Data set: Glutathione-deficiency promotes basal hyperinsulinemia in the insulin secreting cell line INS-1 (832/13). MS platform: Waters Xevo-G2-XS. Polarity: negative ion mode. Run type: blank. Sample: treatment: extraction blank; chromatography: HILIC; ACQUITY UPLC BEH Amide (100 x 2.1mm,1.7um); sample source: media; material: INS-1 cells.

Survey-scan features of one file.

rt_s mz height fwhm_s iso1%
291 735.259 3.9e4 3 38
291 1033.311 2.1e4 2 39
291 498.581 1.2e4 1 -
291 995.342 8.9e3 1 50
291 767.212 8.7e3 1 -
291 428.133 4.5e3 2 -
291 425.137 3.7e3 2 -
291 715.306 3.2e3 3 38
291 538.223 3.2e3 1 -
292 541.206 2.4e4 2 25
292 335.069 1.5e4 2 11
292 600.227 7.6e3 2 33
292 1049.283 4.1e3 2 -
292 593.286 3.9e3 2 -
292 773.228 2.0e4 4 24
292 321.089 4.4e3 3 -
293 79.956 4.3e4 3 -
293 106.979 9.0e3 4 -
293 177.033 8.6e3 4 -
294 475.411 4.2e4 3 6
294 475.586 1.4e4 3 -
294 243.697 1.0e4 2 -
294 475.693 6.3e3 3 24
294 242.828 4.4e4 2 -
294 242.624 4.0e4 2 -
294 244.621 1.4e4 2 -
294 205.066 4.5e3 4 -
294 219.081 3.9e3 3 13
294 235.077 4.2e4 3 10
294 243.844 9.2e3 2 -
294 191.048 5.2e3 4 11
296 499.583 4.0e4 1 -
296 757.759 3.1e4 1 -
296 519.153 2.5e4 1 -
296 779.235 1.6e4 1 -
296 1101.345 2.8e4 1 -
296 552.217 2.7e4 2 21
296 295.048 2.2e4 2 -
296 376.153 1.7e4 1 -
296 341.076 1.7e4 2 -
296 601.156 1.1e4 1 -
296 683.160 1.1e4 1 -
296 257.057 1.0e4 2 -
296 924.264 9.8e3 1 -
296 297.047 7.4e3 1 -
296 130.086 4.2e3 3 -
296 1095.165 2.5e4 1 -
296 1013.158 2.5e4 1 -
296 505.082 2.3e4 2 -
296 931.152 2.0e4 1 -
296 302.078 1.7e4 2 -
296 322.091 1.4e4 4 15
296 423.079 1.4e4 2 -
296 765.158 7.3e3 1 -
296 491.067 4.7e3 1 -
296 573.069 4.1e3 1 -
296 753.074 3.3e4 2 21
296 647.365 2.5e4 1 -
296 587.086 1.8e4 2 -
296 669.087 1.6e4 2 -
296 671.073 1.3e4 2 -
296 751.096 8.7e3 2 -
296 281.106 6.5e3 3 -
296 1187.056 5.9e3 1 -
297 1082.089 1.7e4 2 -
297 729.387 8.0e3 1 -
297 628.966 1.2e4 3 -
297 1144.943 5.0e3 4 -
297 1062.946 4.4e3 4 -
297 396.969 4.3e3 11 -
297 447.030 4.2e3 3 -
297 198.073 4.0e3 3 -
297 331.001 3.6e3 3 -
297 526.086 3.4e3 5 -
297 792.971 3.1e4 9 -
297 560.976 2.3e4 7 16
297 1158.964 1.4e4 6 30
297 1076.960 1.4e4 5 30
297 942.967 9.3e3 9 -
297 860.963 8.6e3 9 -
297 495.002 7.8e3 9 -
297 875.979 7.2e3 10 43
297 413.002 6.2e3 6 -
297 478.973 6.0e3 6 -
297 978.126 5.4e3 3 -
297 696.953 5.3e3 9 -
297 396.974 4.2e3 3 -
297 912.963 4.0e3 4 -
298 1090.974 2.5e4 7 -
298 710.968 2.2e4 9 18
298 1008.972 1.5e4 8 29
298 1059.129 1.2e4 3 24
298 658.994 9.8e3 2 -
298 577.003 9.2e3 9 -
298 360.124 8.5e3 3 -
298 778.958 7.7e3 7 -
298 112.984 7.6e3 15 -
298 263.013 7.5e3 4 -
298 172.097 5.9e3 3 -
298 128.003 5.9e3 13 -
298 246.981 5.1e3 3 -
298 914.990 3.9e3 10 -
298 444.081 3.9e3 5 -
298 428.021 3.8e3 6 -
298 1174.982 3.7e3 2 -
298 374.142 4.3e4 4 15
298 456.143 2.7e4 3 20
298 538.147 1.9e4 4 22
298 620.150 1.9e4 3 24
298 784.158 1.1e4 3 -
298 560.127 1.0e4 4 30
298 328.981 7.9e3 9 -
298 994.967 7.7e3 5 -
298 442.127 6.2e3 4 -
298 524.134 5.9e3 4 -
298 770.139 5.3e3 4 -
298 478.126 5.1e3 4 -
298 688.136 5.1e3 4 -
298 726.991 4.2e3 3 -
298 996.999 3.6e3 2 -
298 358.086 3.3e3 3 -
298 628.120 3.2e3 2 -
298 690.094 3.2e3 6 -
298 411.988 3.2e3 3 -
298 591.011 2.4e4 3 -
298 702.154 1.3e4 4 -
298 642.133 1.3e4 4 -
298 210.007 9.7e3 21 -
298 866.161 7.9e3 4 -
298 1188.977 7.8e3 12 -
298 606.132 7.1e3 3 -
298 724.138 6.7e3 3 -
298 793.972 5.6e3 9 -
298 1070.013 5.5e3 3 -
298 1084.009 4.7e3 2 -
298 396.125 4.7e3 3 -
298 1078.991 4.7e3 6 -
298 1154.982 4.3e3 12 -
298 608.090 4.2e3 5 -
298 280.976 4.0e3 8 -
298 1092.985 3.7e3 3 -
298 832.985 3.5e3 7 -
298 440.085 3.4e3 3 -
298 955.992 3.3e3 6 -
299 1038.984 3.7e4 13 24
299 806.140 6.7e3 3 -
299 948.165 5.6e3 4 -
299 1152.022 5.2e3 2 -
299 201.023 4.8e3 5 -
299 1087.982 3.6e3 9 96
299 1037.988 3.3e3 8 -
299 676.977 3.2e3 11 -
299 895.999 3.2e3 4 -
299 956.980 3.8e4 10 20
299 874.975 3.6e4 9 -
299 1120.987 3.4e4 13 24
299 194.988 1.5e4 10 -
299 1024.972 9.9e3 9 -
299 1106.974 8.6e3 11 -
299 808.990 7.1e3 11 -
299 362.980 5.8e3 14 -
299 837.996 5.6e3 5 -
299 840.980 4.4e3 8 -
299 510.023 4.3e3 7 -
299 591.993 4.3e3 2 -
299 906.013 4.1e3 5 -
299 758.977 4.0e3 13 -
299 1030.176 3.9e3 2 -
299 1092.968 3.5e3 5 -
299 824.000 3.4e3 5 -
299 254.101 3.2e3 3 -
299 225.021 1.2e4 2 -
299 293.011 1.1e4 20 -
299 890.996 8.7e3 13 -
299 1017.032 5.9e3 3 -
299 888.147 5.2e3 4 -
299 1108.019 4.4e3 3 -
299 546.959 3.9e3 4 -
299 719.052 3.8e3 2 -
299 1103.015 3.6e3 3 -
299 442.997 3.2e3 3 -
300 1086.989 1.0e4 19 38
300 359.998 7.8e3 5 34
300 277.994 5.9e3 9 -
300 1160.994 5.0e3 15 -
300 1153.989 4.3e3 6 -
300 1142.015 3.8e3 3 -
300 308.027 3.7e3 3 -
300 187.070 5.7e3 2 -
300 524.999 5.2e3 5 -
300 1189.997 3.7e3 3 -
300 1060.014 3.4e3 4 -
300 637.041 3.4e3 3 -
300 143.020 1.2e4 24 -
300 1040.983 7.9e3 4 -
300 853.015 5.9e3 3 -
301 1054.002 3.3e4 20 -
301 854.996 1.2e4 11 -
301 690.990 1.1e4 20 -
301 702.285 3.3e3 1 -
301 388.391 1.9e4 18 -
302 591.020 2.1e4 3 -
302 306.202 1.6e4 18 -
302 540.022 5.3e3 18 -
302 757.021 4.1e3 3 -
302 1191.000 3.5e3 3 -
302 839.031 3.5e3 5 -
302 619.141 9.8e3 6 -
302 920.005 7.2e3 9 -
302 1084.008 6.6e3 3 -
302 1166.009 6.1e3 4 -
302 1171.001 4.2e3 9 -
302 1003.025 3.8e3 5 -
302 1060.002 3.7e3 14 -
302 944.004 7.2e3 3 -
302 1108.005 5.0e3 5 -
302 1069.018 2.9e4 19 -
302 1040.984 8.2e3 10 -
302 1181.039 5.4e3 3 -
302 996.991 3.6e3 9 -
302 1129.075 3.2e3 4 -
302 1026.512 3.2e3 5 -
303 1184.009 7.2e3 13 -
303 1142.008 4.0e3 6 -
303 447.031 3.8e3 9 -
303 1088.990 3.2e3 8 -
303 726.992 3.2e3 3 -
303 938.000 4.3e3 16 -
303 1190.982 4.1e3 6 -
303 1137.018 1.1e4 6 46
303 1168.992 9.9e3 19 -
303 883.055 3.9e3 5 -
303 610.986 3.4e3 14 -
304 783.309 3.7e4 15 -
304 1001.004 3.5e4 7 31
304 1083.010 3.0e4 7 29
304 1165.014 2.5e4 9 36
304 457.016 2.4e4 19 -
304 701.507 2.2e4 9 -
304 619.472 2.0e4 9 -
304 865.327 1.7e4 13 -
304 537.440 1.5e4 8 -
304 1137.004 1.4e4 9 34
304 947.347 9.0e3 14 -
304 675.021 8.9e3 16 -
304 123.999 7.5e3 3 -
304 1070.019 7.2e3 16 -
304 757.026 7.2e3 15 -
304 444.982 5.5e3 21 -
304 1103.016 4.0e3 8 -
304 945.019 3.5e3 4 -
304 1056.001 3.4e3 10 -
304 973.997 3.3e3 9 -
305 616.020 3.3e4 4 18
305 534.016 3.1e4 3 -
305 452.013 2.4e4 4 -
305 370.008 2.2e4 3 -
305 288.008 1.8e4 4 -
305 780.024 1.7e4 7 -
305 862.031 1.5e4 3 25
305 511.017 7.4e3 15 -
305 206.003 7.0e3 4 -
305 1012.008 3.5e3 6 -
305 1176.008 3.4e3 9 -
305 698.023 2.7e4 8 -
305 1108.024 8.0e3 7 -
305 1190.015 7.4e3 12 -
305 1027.022 4.0e3 5 -
305 1152.025 7.7e3 16 -
305 921.029 4.8e3 8 -
305 1123.991 3.8e3 5 -
306 1103.000 4.3e3 3 -
306 1003.033 3.4e3 1 -
306 622.027 8.4e3 14 -
306 786.033 7.6e3 15 -
306 1032.044 7.3e3 8 -
306 1002.014 5.2e3 2 -
306 894.123 4.6e3 4 -
306 541.228 3.2e3 4 -
306 1076.975 5.1e3 3 -
307 470.436 2.6e4 17 -
307 281.106 1.4e4 3 -
307 251.097 1.1e4 5 -
307 217.109 4.2e3 3 -
307 1190.982 4.2e3 4 -
307 246.977 4.5e3 4 -
307 472.035 1.4e4 11 -
307 1032.035 6.6e3 3 -
307 1029.364 4.1e3 13 -
307 1003.025 3.8e3 3 -
308 1083.014 1.4e4 9 -
308 1054.996 1.1e4 4 -
308 1017.023 8.1e3 2 -
308 619.141 7.9e3 8 -
308 868.039 7.4e3 17 -
308 1002.008 7.0e3 8 -
308 1181.041 6.4e3 3 -
308 860.969 4.7e3 3 -
308 1129.067 4.1e3 9 -
308 1085.030 3.8e3 11 -
308 411.990 3.3e3 3 -
308 1123.981 4.1e3 6 -
308 1026.020 8.6e3 3 -
308 1008.968 7.2e3 2 -
308 554.039 2.7e4 12 -
308 390.033 1.0e4 19 -
309 718.046 3.8e4 16 -
309 862.014 7.2e3 2 -
309 1024.981 4.2e3 2 -
309 1123.999 3.8e3 3 -
309 1171.010 3.7e3 8 -
309 920.007 5.4e3 8 -
309 50.013 8.1e3 3 -
309 1102.014 7.0e3 2 -
309 1003.043 3.8e3 3 -
310 867.034 4.3e4 17 -
310 593.018 7.3e3 16 -
310 950.047 7.0e3 9 -
310 347.010 4.2e3 19 -
310 555.036 3.2e3 5 -
310 934.022 2.2e4 7 -
310 526.984 7.2e3 21 -
310 1108.017 6.7e3 6 -
310 1008.978 6.1e3 2 -
310 1181.035 5.8e3 5 -
310 658.993 5.2e3 2 -
310 1184.998 4.3e3 4 -
310 1021.000 3.9e3 3 -
310 1091.992 3.3e3 2 -
310 906.022 3.3e3 3 -
310 1016.033 2.0e4 3 32
310 771.020 8.1e3 3 -
310 950.039 7.2e3 8 -
310 673.995 3.9e3 4 -
310 1118.030 3.8e3 2 -
311 1128.064 1.8e4 13 -
311 1196.045 6.4e3 6 -
311 988.015 6.0e3 19 -
311 1003.031 3.8e3 4 -
311 977.998 3.5e3 5 -
311 1184.015 7.5e3 5 -
311 1190.029 6.9e3 3 -
311 725.993 6.3e3 3 -
311 1026.512 4.2e3 2 -
311 1085.031 3.8e3 4 -
311 800.050 2.6e4 15 -
311 964.055 2.2e4 15 -
311 839.032 4.7e3 10 -
311 429.017 3.9e3 8 -
311 808.988 3.8e3 4 -
311 1166.562 3.4e3 3 -
312 949.039 4.3e4 17 -
312 1046.061 1.9e4 14 -
312 704.031 1.1e4 18 -
312 392.101 8.4e3 4 -
312 1166.043 7.1e3 2 -
312 719.047 6.6e3 8 -
312 638.105 6.4e3 3 -
312 720.118 4.7e3 2 -
312 1190.515 3.2e3 4 -
312 716.659 4.3e4 11 -
312 392.096 7.6e3 6 -
312 921.042 5.6e3 5 -
312 474.101 4.4e3 3 -
312 637.047 4.3e3 10 -
312 50.121 9.0e3 3 -
312 593.026 6.6e3 5 -
312 1114.056 6.4e3 4 -
312 511.014 6.3e3 7 -
312 308.031 4.6e3 17 -
312 1171.021 3.5e3 2 -
312 1109.006 3.4e3 4 -
313 1125.395 4.3e4 9 -
313 879.588 4.0e4 11 -
313 961.617 2.5e4 9 -
313 797.695 2.3e4 9 -
313 1043.648 8.3e3 8 -
313 622.025 7.3e3 3 -
313 1047.064 4.9e3 12 -
313 552.463 3.6e4 14 -
313 1031.043 3.5e4 16 22
313 552.703 3.1e4 14 -
313 634.504 2.6e4 14 -
313 552.279 1.5e4 15 -
313 470.251 1.0e4 16 -
313 771.014 7.0e3 4 -
313 786.040 6.9e3 3 -
313 288.004 6.1e3 2 -
313 716.314 5.9e3 13 -
313 879.728 5.9e3 8 -
313 801.052 5.8e3 15 -
313 965.057 5.2e3 14 -
313 1178.024 3.4e3 10 -
314 1151.023 2.8e4 18 -
314 225.025 1.3e4 3 -
314 1183.008 2.2e4 18 -
314 1122.987 1.2e4 19 34
314 1136.003 2.5e4 6 49
314 1101.004 2.2e4 18 32
314 1019.001 1.9e4 19 31
